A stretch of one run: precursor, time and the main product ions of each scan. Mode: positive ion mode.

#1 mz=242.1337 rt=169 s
(226.0761, 999)
(227.0799, 148)
(198.0822, 124)
(169.0802, 30)

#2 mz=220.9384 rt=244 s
(219.1765, 999)
(203.1443, 532)
(204.1493, 102)
(121.1028, 93)
(133.1003, 72)
(119.0868, 64)
(161.1305, 60)
(147.1147, 50)
(187.1110, 45)
(188.1218, 42)
(175.1468, 31)
